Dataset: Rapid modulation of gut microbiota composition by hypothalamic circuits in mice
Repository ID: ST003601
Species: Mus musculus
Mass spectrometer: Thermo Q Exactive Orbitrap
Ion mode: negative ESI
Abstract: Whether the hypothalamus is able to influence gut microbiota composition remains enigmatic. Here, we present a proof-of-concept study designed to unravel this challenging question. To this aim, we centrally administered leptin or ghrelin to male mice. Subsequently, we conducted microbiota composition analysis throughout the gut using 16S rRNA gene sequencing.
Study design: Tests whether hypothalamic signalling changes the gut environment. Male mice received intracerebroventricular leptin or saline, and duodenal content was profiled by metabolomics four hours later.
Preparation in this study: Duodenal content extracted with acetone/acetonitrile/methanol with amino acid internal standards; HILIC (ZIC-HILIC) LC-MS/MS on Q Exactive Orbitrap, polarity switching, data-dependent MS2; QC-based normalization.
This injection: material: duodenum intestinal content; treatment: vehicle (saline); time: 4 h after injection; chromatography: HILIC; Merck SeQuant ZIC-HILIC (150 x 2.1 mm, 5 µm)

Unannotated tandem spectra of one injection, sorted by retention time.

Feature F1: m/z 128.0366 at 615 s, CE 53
77.1041=49, 83.2630=51, 91.9913=81, 92.6073=50, 96.2799=47, 101.4589=49, 103.7334=49, 128.0367=1000

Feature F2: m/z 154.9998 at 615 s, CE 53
55.0188=1000, 57.5309=270, 57.6621=226, 78.5658=241, 137.1746=242

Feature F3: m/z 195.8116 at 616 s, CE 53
91.9882=206, 91.9933=293, 160.8435=1000, 195.8119=261

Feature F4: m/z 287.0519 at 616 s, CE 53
91.9903=363, 111.0214=1000, 119.9008=194, 191.8203=191, 266.2061=171

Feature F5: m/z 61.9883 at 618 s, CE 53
61.9883=1000

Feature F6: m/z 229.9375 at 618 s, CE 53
60.8871=132, 61.9862=126, 68.9958=1000, 69.0261=114, 69.9994=326, 97.9324=602, 112.9875=182, 115.9418=147

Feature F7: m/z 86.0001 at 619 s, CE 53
54.7546=129, 55.7725=152, 62.4273=136, 63.3738=137, 64.5508=163, 86.0001=1000

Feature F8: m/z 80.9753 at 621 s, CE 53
54.2551=1000

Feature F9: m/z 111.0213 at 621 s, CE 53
69.9746=47, 87.8656=44, 91.9917=74, 111.0215=1000

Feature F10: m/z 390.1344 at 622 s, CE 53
54.0355=396, 306.0769=1000, 368.3947=571, 390.1356=845

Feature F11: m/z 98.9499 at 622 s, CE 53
50.5903=16, 52.4324=17, 55.2448=15, 73.2870=21, 75.8477=17, 76.3492=16, 81.3396=18, 82.9545=172, 98.9501=1000

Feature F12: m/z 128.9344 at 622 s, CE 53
84.9438=1000, 85.0306=260, 91.9904=434, 122.0503=288

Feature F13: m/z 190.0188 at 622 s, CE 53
61.9887=841, 68.0507=875, 81.8819=772, 91.9906=1000, 154.2021=886, 161.8637=797, 161.8779=788

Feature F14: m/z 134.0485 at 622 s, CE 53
72.0174=738, 73.9964=331, 89.0243=362, 90.0533=313, 107.0382=526, 116.0083=1000, 124.0047=362, 134.0489=960

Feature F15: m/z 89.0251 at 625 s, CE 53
71.0141=27, 74.8157=18, 84.8153=18, 86.7026=16, 87.0095=22, 89.0252=1000

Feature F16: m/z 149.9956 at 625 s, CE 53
56.5435=911, 57.3059=819, 60.6820=746, 67.8469=783, 69.6395=794, 93.1162=938, 122.8119=989, 127.6801=944, 139.2963=988, 149.9967=1000

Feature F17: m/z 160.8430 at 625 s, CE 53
68.5361=105, 78.4287=102, 79.3384=107, 91.9889=146, 109.4301=94, 111.5427=121, 112.2424=94, 129.5025=122, 146.3886=101, 160.8436=1000

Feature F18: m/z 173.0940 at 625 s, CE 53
71.0140=385, 75.0605=203, 76.9699=264, 91.9904=754, 116.0728=260, 143.0001=279, 154.9491=1000, 173.0947=333

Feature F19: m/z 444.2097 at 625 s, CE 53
80.9546=515, 91.9915=1000, 119.9064=491, 128.0369=698, 159.0068=679, 272.7722=564, 334.9525=494, 426.1970=568, 444.2092=897

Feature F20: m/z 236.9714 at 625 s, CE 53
59.9694=827, 67.8937=769, 91.9934=1000, 107.0356=787

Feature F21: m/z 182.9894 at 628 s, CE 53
68.9959=1000, 112.9872=227

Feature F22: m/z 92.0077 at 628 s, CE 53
51.4565=737, 68.0067=927, 68.4606=863, 85.7008=1000

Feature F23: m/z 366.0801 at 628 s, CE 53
72.5996=819, 106.3599=828, 139.8074=808, 221.8580=811, 226.7346=1000, 304.7815=981

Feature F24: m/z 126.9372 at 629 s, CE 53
78.1127=273, 82.9467=1000, 100.1250=245, 113.8604=238

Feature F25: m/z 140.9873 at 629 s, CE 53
51.0924=679, 51.1892=698, 52.6725=761, 61.3888=789, 68.6848=657, 91.9914=1000

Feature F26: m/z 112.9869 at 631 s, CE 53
68.9958=1000, 112.9871=23

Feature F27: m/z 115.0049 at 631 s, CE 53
54.2417=366, 66.1766=389, 71.0139=1000, 72.6238=413, 82.9118=428, 91.9921=620, 102.7671=437

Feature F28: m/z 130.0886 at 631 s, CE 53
72.0768=158, 91.9929=526, 121.0182=202, 130.0889=1000

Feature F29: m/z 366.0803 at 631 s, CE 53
91.9912=1000, 132.8330=354, 143.0474=486, 202.0748=365

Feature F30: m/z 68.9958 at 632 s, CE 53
51.3338=823, 63.9643=1000

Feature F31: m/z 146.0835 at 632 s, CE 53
59.0139=982, 74.0252=860, 91.9926=1000, 120.1402=724

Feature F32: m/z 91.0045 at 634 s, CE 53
55.7749=743, 65.7253=776, 76.7416=1000, 80.6641=839, 84.6373=800, 86.6986=976

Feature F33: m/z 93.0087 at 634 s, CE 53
50.4786=456, 52.6398=443, 55.6668=550, 65.0145=1000, 66.5686=420, 85.7735=423, 93.0101=864

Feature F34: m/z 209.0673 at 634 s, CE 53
62.8445=856, 74.8782=938, 84.7682=928, 92.2819=936, 107.1931=854, 119.3527=1000, 135.9494=866, 141.6249=897, 159.3697=994, 168.7504=874

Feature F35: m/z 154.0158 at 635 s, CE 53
73.9470=484, 91.9909=1000, 111.9262=480, 123.0600=562, 154.0166=997

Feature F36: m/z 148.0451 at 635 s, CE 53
59.8055=356, 62.6883=424, 91.9905=1000, 110.1150=459, 110.1229=423, 133.4966=455

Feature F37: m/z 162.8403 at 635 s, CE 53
69.3226=753, 70.2277=729, 78.2613=786, 82.5490=1000, 93.1756=865, 101.3924=937

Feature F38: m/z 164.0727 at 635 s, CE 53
52.5960=593, 65.4788=571, 70.4588=590, 91.9917=1000, 98.5482=665, 124.1991=801, 125.6782=608, 139.1356=616, 147.0468=845

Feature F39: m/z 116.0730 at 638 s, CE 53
53.9570=223, 60.9217=268, 86.9549=356, 116.0730=1000

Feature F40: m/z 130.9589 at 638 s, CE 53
55.6655=754, 63.1295=798, 71.1009=913, 82.5866=884, 91.9895=1000, 97.9716=815, 128.4487=854

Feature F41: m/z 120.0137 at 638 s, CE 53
53.0632=797, 55.3696=959, 66.3248=762, 75.0603=835, 79.1161=1000, 79.3418=851, 83.4067=820

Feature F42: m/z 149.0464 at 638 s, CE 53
59.0138=864, 91.9890=1000, 91.9942=817, 129.0475=833

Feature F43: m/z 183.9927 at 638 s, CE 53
68.9959=1000, 69.9995=619, 76.9739=183, 84.9452=187, 91.9931=311, 112.9872=273, 113.9906=281

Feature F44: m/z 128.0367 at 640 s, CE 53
51.0376=45, 52.9888=53, 88.0718=57, 128.0369=1000

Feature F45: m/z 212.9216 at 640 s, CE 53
91.9909=1000, 128.9611=660, 129.0912=376, 190.1869=375, 202.8759=357

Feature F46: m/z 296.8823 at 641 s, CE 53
91.9915=867, 113.0284=645, 128.9607=1000, 129.0432=746, 144.0683=660, 153.0904=652

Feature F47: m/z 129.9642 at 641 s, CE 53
58.6847=567, 81.1851=674, 101.2230=620, 108.8701=1000

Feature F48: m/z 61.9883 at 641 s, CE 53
61.9884=1000

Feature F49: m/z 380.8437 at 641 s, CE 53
52.9008=672, 84.1141=887, 84.5934=820, 89.5171=888, 138.3718=971, 155.5391=1000, 190.7830=875, 252.6585=958

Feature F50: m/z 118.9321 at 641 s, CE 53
51.1934=544, 58.4773=672, 86.7080=656, 91.9896=1000

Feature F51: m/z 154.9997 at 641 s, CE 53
50.7404=284, 51.5163=276, 52.1435=262, 54.6287=252, 55.0188=1000, 80.3934=293, 155.0006=360

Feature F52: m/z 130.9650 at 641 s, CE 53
52.6161=558, 73.8477=629, 77.7106=595, 91.9910=1000

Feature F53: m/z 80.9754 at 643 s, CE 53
50.8982=695, 52.0169=823, 56.0571=715, 61.0320=690, 63.9442=732, 64.9662=799, 70.1040=738, 70.8927=799, 74.0253=687, 77.0202=1000

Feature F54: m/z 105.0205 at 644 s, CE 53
59.0138=887, 72.9932=408, 75.0093=309, 91.9922=567, 105.0204=1000

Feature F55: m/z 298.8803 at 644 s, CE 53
64.0047=281, 66.9636=288, 91.9932=1000, 123.0366=326, 167.0955=321

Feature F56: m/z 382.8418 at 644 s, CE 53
59.4696=593, 67.8844=586, 75.7658=597, 80.6090=495, 128.9609=1000, 160.1859=688, 210.5123=724, 251.4064=604

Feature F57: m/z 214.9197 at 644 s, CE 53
53.2886=150, 70.9509=173, 91.9906=1000, 97.9521=174, 148.7453=221, 172.4540=181

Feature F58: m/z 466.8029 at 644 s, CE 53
63.9105=189, 69.0272=171, 69.0826=179, 84.9522=190, 91.9910=1000, 99.0294=170, 366.0454=181

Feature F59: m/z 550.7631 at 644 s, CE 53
51.9326=379, 91.9888=1000, 91.9940=730, 349.9482=771, 382.9386=668, 402.2498=509

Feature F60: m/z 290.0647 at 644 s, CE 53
75.8749=312, 75.8792=273, 91.9903=1000, 146.0561=355, 250.0891=374

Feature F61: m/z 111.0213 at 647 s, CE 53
71.0990=60, 89.1034=63, 91.9898=79, 111.0214=1000

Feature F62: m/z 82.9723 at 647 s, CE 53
60.7058=910, 81.2538=1000

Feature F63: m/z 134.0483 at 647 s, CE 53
61.0120=86, 65.0145=122, 92.0261=107, 101.8686=87, 107.0375=425, 134.0488=1000

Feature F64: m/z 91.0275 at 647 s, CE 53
60.0779=1000, 65.1239=753, 71.2675=611, 74.8624=828

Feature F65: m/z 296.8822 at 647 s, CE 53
69.0751=581, 78.9598=1000, 91.9905=716, 109.8536=549

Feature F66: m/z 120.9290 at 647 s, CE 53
50.5090=810, 76.1835=784, 116.5023=1000, 118.7970=875

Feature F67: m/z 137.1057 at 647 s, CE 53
54.0372=131, 56.7314=142, 63.4834=174, 66.8049=153, 72.6643=164, 91.9912=1000, 93.0466=183, 108.4536=184, 129.3102=156

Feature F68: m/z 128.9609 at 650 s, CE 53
61.1280=756, 71.5586=946, 109.5212=848, 121.9082=1000

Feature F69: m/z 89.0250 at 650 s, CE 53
55.8867=22, 60.7809=19, 66.2756=24, 67.9498=25, 87.0095=31, 89.0252=1000

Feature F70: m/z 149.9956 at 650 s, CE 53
53.2679=414, 55.9325=418, 91.3758=449, 91.9910=1000

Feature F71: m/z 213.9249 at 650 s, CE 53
59.9567=259, 60.0494=241, 91.9928=1000, 92.1142=268, 109.9794=336, 165.8764=300, 171.0526=283, 179.9891=292

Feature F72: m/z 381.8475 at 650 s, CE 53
53.0052=785, 58.9608=749, 78.9277=722, 91.9895=970, 117.0779=871, 172.2148=1000, 238.2876=891, 293.0763=915

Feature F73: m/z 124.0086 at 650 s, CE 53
61.3202=34, 63.6880=29, 64.3761=30, 68.4893=32, 69.7810=29, 79.9578=1000, 86.8960=34, 124.0087=337

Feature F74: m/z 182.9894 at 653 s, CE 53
68.9958=1000, 112.9872=212

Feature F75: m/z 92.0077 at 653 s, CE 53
55.0593=909, 57.9409=753, 62.2699=1000, 67.3795=788

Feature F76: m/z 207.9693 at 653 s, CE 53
79.9578=1000, 124.0088=349

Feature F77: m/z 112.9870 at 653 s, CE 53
52.8767=25, 55.6307=30, 68.9958=1000, 75.3073=31, 77.9640=27

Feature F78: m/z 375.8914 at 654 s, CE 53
79.9578=1000, 91.9930=21, 124.0088=401

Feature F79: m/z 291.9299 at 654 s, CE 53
79.9578=1000, 124.0088=365

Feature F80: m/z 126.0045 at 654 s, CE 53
81.9536=1000, 81.9613=140, 91.9880=22, 91.9939=26, 126.0047=275

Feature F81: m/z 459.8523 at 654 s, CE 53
79.9578=1000, 91.9905=75, 124.0088=481, 160.8128=23, 207.9692=33, 244.9585=21, 343.9028=23

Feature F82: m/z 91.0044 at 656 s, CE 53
53.9712=826, 63.7173=879, 71.4494=953, 72.9189=1000, 73.4623=940

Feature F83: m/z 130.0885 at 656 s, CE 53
50.5385=101, 53.7564=91, 57.7892=97, 60.5527=107, 74.6421=123, 75.0561=123, 91.3828=111, 91.9901=282, 96.5674=122, 130.0886=1000

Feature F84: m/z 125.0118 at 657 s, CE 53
79.9578=1000, 80.9573=299, 80.9620=43, 125.0132=267

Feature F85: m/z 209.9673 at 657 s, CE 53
79.9577=1000, 81.9536=594, 124.0088=380, 126.0047=211

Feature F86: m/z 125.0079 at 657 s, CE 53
79.9578=1000, 80.9573=307, 80.9620=43, 125.0118=250

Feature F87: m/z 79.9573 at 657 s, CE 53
50.2873=73, 51.2801=72, 58.8679=85, 62.8412=78, 79.9577=1000

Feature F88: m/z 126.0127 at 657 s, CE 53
81.9537=1000, 81.9613=137, 126.0132=52

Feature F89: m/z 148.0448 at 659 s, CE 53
58.8318=692, 72.0966=814, 74.1494=758, 81.0927=956, 84.8319=650, 92.6715=753, 122.5437=855, 127.1804=886, 133.2023=1000

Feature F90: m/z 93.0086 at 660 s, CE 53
50.5927=752, 53.6041=771, 73.4590=1000, 86.7136=841

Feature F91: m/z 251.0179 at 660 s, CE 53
79.9578=1000, 81.9537=783, 81.9624=107, 91.9920=31, 124.0087=244, 126.0047=294, 126.0129=41

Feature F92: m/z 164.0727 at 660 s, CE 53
125.0127=232, 129.8684=215, 147.0468=1000, 164.0730=641

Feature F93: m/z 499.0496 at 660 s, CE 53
79.9577=1000, 91.9916=64, 124.0088=502, 124.0323=22, 200.2148=26, 249.0221=33, 392.4763=25, 452.8006=26

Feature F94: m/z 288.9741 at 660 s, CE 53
56.0737=35, 79.9579=1000, 81.9537=311, 91.9920=62, 124.0089=286, 126.0047=99, 195.1048=48, 214.1700=45

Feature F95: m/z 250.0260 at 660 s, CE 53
79.9577=1000, 80.9572=105, 91.9897=30, 124.0087=190, 125.0123=112, 139.8526=30, 225.7871=32

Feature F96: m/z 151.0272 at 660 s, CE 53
91.9889=761, 91.9943=696, 108.0223=1000, 145.9103=318, 151.0280=979

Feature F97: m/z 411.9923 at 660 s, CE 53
79.9578=1000, 91.9907=157, 124.0088=330, 276.9937=42, 286.9788=53

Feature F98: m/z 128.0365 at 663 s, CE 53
50.9551=71, 122.9090=82, 128.0368=1000

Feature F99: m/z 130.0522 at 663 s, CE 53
71.0140=116, 73.9777=114, 109.0706=115, 128.0372=209, 130.0525=1000

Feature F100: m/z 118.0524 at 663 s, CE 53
72.0094=579, 74.0251=1000, 103.8863=197, 118.0527=381

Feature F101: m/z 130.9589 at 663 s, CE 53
73.6048=754, 77.1471=876, 84.4191=887, 91.9917=1000, 98.5210=792

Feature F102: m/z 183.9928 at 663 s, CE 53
68.9958=1000, 69.9993=389, 74.0198=139, 91.9904=284, 94.0250=164

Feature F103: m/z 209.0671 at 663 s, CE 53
50.1943=260, 58.3063=209, 63.1955=242, 69.3021=234, 75.7996=212, 79.3093=246, 79.9576=1000, 87.3542=237, 91.9901=318, 124.0088=320

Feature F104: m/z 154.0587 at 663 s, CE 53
52.3267=508, 76.2623=614, 91.9929=1000

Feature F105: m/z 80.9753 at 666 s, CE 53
69.0583=1000

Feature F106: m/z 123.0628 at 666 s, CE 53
56.9864=22, 75.0132=472, 76.9706=31, 77.0288=1000, 79.9576=35, 123.0631=382

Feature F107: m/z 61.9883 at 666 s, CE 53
61.9884=1000

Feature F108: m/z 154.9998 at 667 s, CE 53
55.0189=1000, 68.9183=108, 83.0145=156, 91.9906=281, 155.0005=420

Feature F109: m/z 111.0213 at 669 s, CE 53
60.0737=95, 78.9595=237, 91.9882=216, 91.9941=215, 94.9766=96, 102.1414=100, 111.0214=1000

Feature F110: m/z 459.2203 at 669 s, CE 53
87.0573=620, 116.0729=270, 129.1052=295, 186.8335=302, 197.1058=483, 386.3822=313, 459.2204=1000

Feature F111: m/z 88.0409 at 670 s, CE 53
50.6766=35, 53.3026=37, 88.0411=1000

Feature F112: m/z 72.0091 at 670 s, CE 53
52.7827=1000, 53.5496=934, 59.6641=956, 60.9921=970

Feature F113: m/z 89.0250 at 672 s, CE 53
54.0265=21, 59.0166=20, 71.0140=31, 89.0251=1000

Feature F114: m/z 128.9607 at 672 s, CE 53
53.0771=185, 65.7280=173, 72.7993=205, 78.1497=206, 84.9435=1000, 96.4634=238, 118.4194=212, 118.8838=237

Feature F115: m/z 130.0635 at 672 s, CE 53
88.0411=1000

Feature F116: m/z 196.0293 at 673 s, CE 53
79.9578=1000, 80.9657=175, 91.9897=27, 124.0088=160, 136.0090=46, 166.0190=113, 196.0300=55

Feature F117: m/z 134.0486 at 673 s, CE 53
70.9995=91, 72.0173=240, 88.0412=202, 91.9892=122, 91.9941=96, 92.0263=197, 107.0378=522, 109.1420=101, 116.0084=486, 134.0487=1000

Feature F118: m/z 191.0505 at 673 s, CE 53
52.9457=726, 84.5448=993, 164.1973=1000, 183.8058=837
